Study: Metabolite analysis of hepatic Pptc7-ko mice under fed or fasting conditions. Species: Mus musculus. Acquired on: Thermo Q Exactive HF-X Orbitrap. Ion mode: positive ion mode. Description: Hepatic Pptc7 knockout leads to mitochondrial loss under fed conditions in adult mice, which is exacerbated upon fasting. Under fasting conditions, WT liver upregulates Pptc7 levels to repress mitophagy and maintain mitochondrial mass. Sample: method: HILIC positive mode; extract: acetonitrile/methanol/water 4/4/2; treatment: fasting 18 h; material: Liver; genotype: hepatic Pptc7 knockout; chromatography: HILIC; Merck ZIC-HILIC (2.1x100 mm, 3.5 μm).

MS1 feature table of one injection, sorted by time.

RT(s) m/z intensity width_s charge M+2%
728 464.952 4.2e6 7 1 14
730 202.969 2.9e7 9 1 7
730 144.927 5.8e6 11 1 8
731 284.972 3.3e7 8 1 7
732 366.975 9.7e6 8 1 7
732 448.978 6.2e6 7 1 8
732 530.982 3.6e6 7 1 9
732 186.995 6.1e7 7 1 1
732 268.998 5.8e7 6 1 1
732 146.019 2.8e7 9 1 -
732 351.001 1.5e7 6 1 2
732 433.005 1.0e7 5 1 3
732 515.008 5.6e6 5 1 3
733 104.993 6.8e7 9 1 -
733 128.954 7.3e6 8 1 1
733 226.988 4.0e6 7 1 2
734 146.118 1.0e7 15 - -
749 84.912 6.5e6 13 - -
753 161.136 6.7e7 11 - -
755 160.133 7.6e8 11 - -
775 142.026 2.0e7 4 1 1
775 164.008 3.6e6 4 1 -
782 112.087 1.3e7 20 1 -
795 156.077 9.6e6 109 1 -
858 184.073 5.9e7 7 1 1
858 206.055 1.4e7 6 1 1
874 399.144 8.6e6 16 1 4
947 203.150 1.1e7 12 1 -
970 203.150 1.8e7 12 1 -
1026 191.139 7.8e6 9 1 -
1039 130.086 7.4e6 9 1 -
1039 133.097 2.8e7 10 1 -
1039 147.113 2.4e7 9 1 -
1039 116.071 1.8e7 10 1 -
1040 115.087 4.6e6 10 1 -
1085 161.128 1.2e7 11 1 1
1121 246.181 5.4e7 11 1 1
1189 138.058 7.4e6 423 - -
1232 189.160 8.2e6 23 1 -
1272 304.300 1.3e7 10 1 2
1276 663.454 2.0e7 17 1 11
1276 685.435 7.6e6 17 1 11
1320 186.995 3.7e6 26 1 -
1321 304.300 9.6e6 20 - -
1323 663.454 3.3e7 65 - -
1323 680.480 3.7e6 66 1 12
1323 665.460 3.6e6 65 - -
1326 664.457 1.6e7 65 - -
1329 685.435 7.5e6 65 1 -
1335 105.043 1.5e7 56 1 -
1339 114.066 1.1e7 53 1 -
1353 136.062 5.4e6 56 - -
1371 104.993 6.0e6 116 - -
1374 107.967 4.7e6 58 - -
1376 148.993 4.1e6 58 - -
1380 85.077 3.4e7 3 - -
1380 110.072 5.2e6 6 - -
1380 101.071 3.7e6 3 - -
1382 176.106 1.9e7 16 1 -
1382 113.071 1.9e7 6 1 -
1382 125.071 4.8e6 4 - -
1383 83.061 2.7e7 8 1 -
1383 98.072 1.4e8 8 1 -
1383 99.056 2.0e7 8 1 -
1383 95.061 5.4e6 10 1 2
1384 81.045 8.0e7 16 - -
1384 96.069 5.8e6 11 1 -
1384 202.109 5.1e6 23 - -
1385 122.071 4.7e6 8 - -
1386 82.049 4.1e6 15 - -
1386 124.051 3.8e6 10 - -
1390 98.048 4.8e6 8 - -
1392 167.093 1.3e7 17 1 -
1392 166.109 7.3e6 16 1 -
1392 67.030 5.7e6 8 - -
1392 68.050 4.1e6 16 - -
1396 179.093 1.2e7 28 - -
1396 149.095 5.7e6 17 - -
1397 124.087 6.4e8 12 - -
1397 125.084 7.3e6 16 - -
1398 83.061 4.1e6 2 - -
1398 163.098 1.9e7 17 1 -
1398 139.074 1.1e7 21 - -
1398 140.082 9.8e6 18 1 -
1398 68.050 4.1e6 17 - -
1399 98.048 4.9e6 8 - -
1402 137.095 1.3e7 25 1 -
1402 67.030 5.2e6 9 - -
1403 124.177 3.9e6 3 - -
1405 98.048 3.9e6 13 - -
1407 67.030 5.2e6 4 - -
1407 140.058 4.8e6 4 - -
1409 125.084 5.2e6 3 - -
1410 67.030 5.6e6 3 - -
1410 84.045 4.7e6 30 - -
1411 125.084 4.2e6 2 - -
1418 67.030 6.0e6 9 - -
1422 84.045 4.2e6 26 - -
1425 67.030 6.6e6 6 - -
1425 140.058 5.2e6 18 - -
1428 67.030 5.3e6 3 - -
1431 83.056 5.0e6 41 - -
1431 125.084 4.0e6 28 - -
1434 67.030 6.2e6 6 - -
1440 67.030 5.4e6 12 - -
1440 84.045 3.9e6 3 - -
1448 83.056 4.7e6 17 - -
1450 67.030 6.3e6 4 - -
1451 84.045 4.0e6 10 - -
1455 67.030 6.6e6 7 - -
1465 67.030 7.3e6 9 - -
1465 84.045 3.7e6 44 - -
1486 98.048 3.6e6 7 - -
1491 98.048 3.6e6 6 - -
1494 67.030 4.4e6 2 - -
1496 67.030 4.5e6 3 - -
